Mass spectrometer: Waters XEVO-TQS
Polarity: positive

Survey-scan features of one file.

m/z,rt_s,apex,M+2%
199.202,741,8.8e5,-
169.840,741,8.2e5,-
169.903,741,7.2e5,-
132.729,741,7.0e5,-
346.325,743,1.3e6,-
188.680,743,9.8e5,-
249.104,743,9.6e5,-
170.596,743,9.0e5,-
163.666,743,8.4e5,-
149.993,743,8.2e5,-
94.735,743,8.0e5,-
124.664,743,7.8e5,-
324.650,743,6.7e5,-
169.588,743,6.2e5,-
193.720,745,8.9e5,-
112.819,745,7.7e5,-
124.601,745,6.8e5,-
198.635,747,1.4e6,-
171.101,747,1.3e6,-
198.761,747,1.0e6,-
281.868,747,7.6e5,-
194.098,747,7.5e5,-
115.780,747,7.1e5,-
188.554,747,5.9e5,-
141.361,749,1.2e6,-
228.248,749,1.1e6,-
137.959,749,1.1e6,-
125.168,749,1.0e6,-
251.435,749,7.9e5,-
305.811,749,7.3e5,-
346.262,749,6.7e5,-
174.629,751,9.7e5,-
244.756,751,7.9e5,-
185.907,751,7.1e5,-
245.638,751,6.7e5,-
163.855,753,1.1e6,-
141.613,753,1.0e6,-
185.781,753,9.9e5,-
209.661,753,9.0e5,-
364.660,753,8.6e5,-
229.130,753,7.5e5,-
169.966,755,1.3e6,-
142.117,755,9.4e5,-
188.743,755,6.6e5,-
141.487,757,1.2e6,-
266.935,757,9.3e5,-
137.644,757,8.5e5,-
348.152,757,6.7e5,-
185.844,759,9.0e5,-
280.608,759,8.8e5,-
199.202,759,7.8e5,-
188.995,759,6.6e5,-
150.182,761,1.2e6,-
170.659,761,1.2e6,-
172.361,761,9.9e5,-
278.528,761,7.3e5,-
251.813,763,6.8e5,-
149.804,765,1.1e6,-
317.089,765,1.0e6,-
149.867,765,9.9e5,-
281.553,765,6.9e5,-
137.833,767,9.7e5,-
112.756,767,9.2e5,-
148.418,767,8.4e5,-
248.915,767,7.0e5,-
227.429,769,1.2e6,-
163.477,769,1.2e6,-
188.806,769,1.1e6,-
150.119,769,8.1e5,-
137.770,771,1.4e6,-
324.965,771,1.4e6,-
172.802,771,1.3e6,-
316.711,771,1.3e6,-
154.530,771,1.3e6,-
163.918,771,1.2e6,-
278.465,771,8.8e5,-
124.727,773,1.1e6,-
327.611,773,1.1e6,-
317.026,775,1.4e6,-
227.681,775,1.4e6,-
96.248,775,1.3e6,-
364.660,775,1.2e6,-
240.535,777,2.2e6,-
408.954,777,1.8e6,-
279.032,777,1.6e6,-
408.765,777,1.4e6,-
316.522,777,1.3e6,-
316.837,777,1.3e6,-
334.605,779,4.0e6,-
370.961,779,2.2e6,-
370.771,779,1.9e6,-
409.017,779,1.9e6,-
409.206,779,1.6e6,-
366.550,779,1.5e6,-
371.276,779,1.5e6,-
371.150,779,1.5e6,-
241.354,779,1.2e6,-
167.005,779,1.1e6,-
361.698,781,1.7e7,-
362.202,781,1.4e7,-
361.824,781,1.3e7,-
362.391,781,1.2e7,-
362.455,781,1.1e7,-
359.430,781,4.1e6,-
268.258,781,3.9e6,-
325.910,781,3.7e6,-
239.527,781,2.9e6,-
334.668,781,2.9e6,-
267.565,781,2.5e6,-
402.086,781,2.4e6,-
345.820,781,2.4e6,-
371.024,781,2.4e6,-
402.401,781,2.3e6,-
345.695,781,2.1e6,-
90.577,781,2.0e6,-
408.639,781,2.0e6,-
91.018,781,1.9e6,-
409.143,781,1.9e6,-
402.023,781,1.9e6,-
408.576,781,1.8e6,-
240.976,781,1.8e6,-
370.835,781,1.8e6,-
408.702,781,1.7e6,-
373.733,781,1.7e6,-
345.758,781,1.6e6,-
366.613,781,1.6e6,-
348.215,781,1.5e6,-
366.865,781,1.5e6,-
366.739,781,1.4e6,-
335.361,781,1.4e6,-
164.107,781,1.3e6,-
359.493,783,3.0e7,-
361.635,783,2.1e7,-
334.227,783,1.5e7,-
457.596,783,1.4e7,-
387.847,783,5.5e6,-
388.036,783,4.9e6,-
387.784,783,4.5e6,-
325.973,783,4.3e6,-
268.321,783,4.2e6,-
387.721,783,4.2e6,-
268.069,783,4.0e6,-
325.847,783,3.9e6,-
268.006,783,3.7e6,-
90.955,783,2.9e6,-
268.510,783,2.6e6,-
306.126,783,2.6e6,-
362.707,783,2.4e6,-
345.884,783,2.4e6,-
389.107,783,2.4e6,-
90.703,783,2.3e6,-
345.947,783,2.2e6,-
90.514,783,2.0e6,-
408.891,783,1.9e6,-
373.796,783,1.7e6,-
366.424,783,1.7e6,-
389.296,783,1.7e6,-
240.850,783,1.6e6,-
240.724,783,1.6e6,-
335.235,783,1.6e6,-
211.929,783,1.6e6,-
409.269,783,1.5e6,-
227.555,783,1.4e6,-
334.857,783,1.3e6,-
212.055,783,1.3e6,-
345.568,783,1.3e6,-
347.648,783,1.2e6,-
457.785,785,4.5e7,-
457.722,785,4.4e7,-
457.659,785,3.0e7,-
362.266,785,1.3e7,-
361.887,785,1.3e7,-
240.157,785,6.9e6,-
388.225,785,5.8e6,-
387.910,785,5.4e6,-
388.351,785,4.6e6,-
305.559,785,4.3e6,-
388.414,785,4.3e6,-
267.817,785,4.3e6,-
326.036,785,4.2e6,-
267.691,785,4.2e6,-
267.754,785,4.1e6,-
325.784,785,3.5e6,-
325.658,785,3.4e6,-
268.384,785,3.2e6,-
240.472,785,2.7e6,-
90.640,785,2.6e6,-
362.833,785,2.2e6,-
90.829,785,2.2e6,-
334.731,785,2.1e6,-
402.275,785,2.0e6,-
409.080,785,2.0e6,-
241.102,785,2.0e6,-
278.717,785,1.8e6,-
373.922,785,1.8e6,-
95.743,785,1.8e6,-
408.828,785,1.7e6,-
325.595,785,1.6e6,-
240.787,785,1.6e6,-
370.646,785,1.5e6,-
362.896,785,1.5e6,-
241.039,785,1.5e6,-
241.291,785,1.4e6,-
459.234,787,2.1e7,-
361.761,787,1.6e7,-
485.634,787,1.6e7,-
362.328,787,1.2e7,-
387.973,787,6.4e6,-
388.162,787,5.5e6,-
388.099,787,5.0e6,-
459.738,787,4.8e6,-
487.777,787,4.6e6,-
387.658,787,4.3e6,-
268.195,787,4.3e6,-
485.571,787,4.2e6,-
267.943,787,4.0e6,-
487.840,787,4.0e6,-
268.132,787,3.9e6,-
267.628,787,3.1e6,-
268.447,787,3.1e6,-
90.892,787,2.8e6,-
461.187,787,2.2e6,-
401.960,787,2.1e6,-
401.708,787,2.1e6,-
402.212,787,2.0e6,-
240.913,787,2.0e6,-
305.748,787,2.0e6,-
347.963,787,1.9e6,-
388.792,787,1.7e6,-
429.936,787,1.6e6,-
366.361,787,1.6e6,-
345.631,787,1.4e6,-
486.327,789,4.6e7,-
486.264,789,4.6e7,-
486.201,789,4.5e7,-
486.075,789,4.3e7,-
486.390,789,4.2e7,-
486.012,789,4.1e7,-
486.138,789,4.0e7,-
485.949,789,4.0e7,-
485.886,789,3.8e7,-
485.823,789,3.6e7,-
485.760,789,2.9e7,-
485.697,789,2.6e7,-
487.209,789,1.7e7,-
487.272,789,1.7e7,-
487.336,789,1.6e7,-
487.398,789,1.5e7,-
303.479,789,1.1e7,-
487.903,789,3.3e6,-
401.834,789,2.4e6,-
170.849,789,2.3e6,-
389.233,789,2.1e6,-
91.081,789,2.1e6,-
374.237,789,2.0e6,-
240.598,789,2.0e6,-
91.144,789,1.9e6,-
374.174,789,1.9e6,-
278.906,789,1.7e6,-
91.207,789,1.7e6,-
335.109,789,1.7e6,-
170.975,789,1.6e6,-
278.591,789,1.5e6,-
211.866,789,1.3e6,-
163.855,789,1.2e6,-
267.880,791,3.9e6,-
90.766,791,2.2e6,-
306.189,791,2.1e6,-
95.870,791,2.0e6,-
362.959,791,1.7e6,-
228.185,791,1.7e6,-
148.859,791,1.3e6,-
334.920,793,2.3e6,-
278.654,793,1.9e6,-
346.388,793,1.9e6,-
401.771,793,1.8e6,-
347.774,793,1.7e6,-
211.992,793,1.5e6,-
212.244,793,1.2e6,-
488.407,795,3.9e6,-
402.149,795,2.7e6,-
348.152,795,2.0e6,-
348.278,795,1.9e6,-
389.170,795,1.9e6,-
430.188,795,1.8e6,-
430.125,795,1.6e6,-
373.859,795,1.6e6,-
227.618,795,1.4e6,-
163.666,795,1.3e6,-
331.455,797,2.3e7,-
374.111,797,2.4e6,-
346.136,797,2.3e6,-
346.073,797,2.2e6,-
488.785,797,1.5e6,-
90.451,797,1.4e6,-
347.648,797,1.3e6,-
348.026,799,2.4e6,-
346.262,799,2.1e6,-
346.325,799,1.9e6,-
346.451,799,1.9e6,-
268.573,799,1.8e6,-
148.733,799,1.7e6,-
326.099,801,4.0e6,-
346.010,801,2.3e6,-
346.199,801,2.1e6,-
429.747,801,1.6e6,-
268.762,801,1.3e6,-
325.721,803,3.1e6,-
373.985,803,2.0e6,-
368.188,803,1.8e6,-
212.055,803,1.8e6,-
334.857,803,1.8e6,-
368.251,803,1.7e6,-
414.814,803,1.4e6,-
188.806,803,1.1e6,-
305.622,805,3.3e6,-
374.048,805,1.8e6,-
240.661,805,1.6e6,-
428.486,805,1.5e6,-
430.251,805,1.5e6,-
240.850,805,1.3e6,-
430.314,807,1.8e6,-
348.089,807,1.5e6,-
331.392,809,3.4e6,-
335.298,809,2.1e6,-
347.900,809,2.0e6,-
335.109,809,1.9e6,-
362.770,809,1.7e6,-
347.963,809,1.4e6,-
328.241,809,1.2e6,-
306.000,811,2.5e6,-
402.338,811,1.9e6,-
334.983,811,1.7e6,-
402.401,811,1.7e6,-
148.859,811,1.6e6,-
306.063,813,2.6e6,-
306.315,813,2.4e6,-
306.252,813,2.4e6,-
429.810,813,2.1e6,-
429.873,813,2.0e6,-
306.378,813,2.0e6,-
335.424,813,1.6e6,-
429.684,813,1.2e6,-
347.837,815,2.2e6,-
488.596,815,1.7e6,-
334.794,815,1.6e6,-
347.711,817,1.5e6,-
188.932,817,1.2e6,-
429.621,819,1.7e6,-
429.117,819,1.6e6,-
414.625,819,1.4e6,-
368.629,819,1.3e6,-
305.811,821,2.4e6,-
335.046,821,2.0e6,-
188.995,821,1.4e6,-
240.850,821,1.3e6,-
280.356,821,1.3e6,-
268.510,823,1.4e6,-
371.402,823,1.3e6,-
401.897,825,2.2e6,-
368.314,825,1.5e6,-
408.891,825,1.4e6,-
429.999,827,1.7e6,-
374.426,827,1.7e6,-
430.062,829,1.9e6,-
428.297,833,2.1e6,-
414.436,833,1.8e6,-
305.874,835,2.2e6,-
430.188,839,1.9e6,-
268.636,841,1.6e6,-
305.685,843,2.7e6,-
368.125,843,2.5e6,-
170.912,843,1.7e6,-
170.785,843,1.7e6,-
414.310,845,2.2e6,-
368.755,845,1.9e6,-
171.101,845,1.8e6,-
280.293,847,2.2e6,-
114.835,847,2.0e6,-
211.803,847,1.7e6,-
340.528,847,1.6e6,-
170.849,849,1.6e6,-
170.975,851,3.0e6,-
428.865,851,2.8e6,-
212.055,851,2.1e6,-
415.066,853,2.0e6,-
307.701,853,1.9e6,-
227.429,855,2.5e6,-
414.877,855,2.4e6,-
340.654,855,2.2e6,-
90.955,859,1.9e6,-
114.268,861,2.3e6,-
368.881,861,2.2e6,-
340.717,861,2.1e6,-
415.003,863,2.6e6,-
112.567,865,3.1e6,-
428.486,865,2.6e6,-
228.311,867,3.6e6,-
250.742,867,3.2e6,-
113.008,867,3.0e6,-
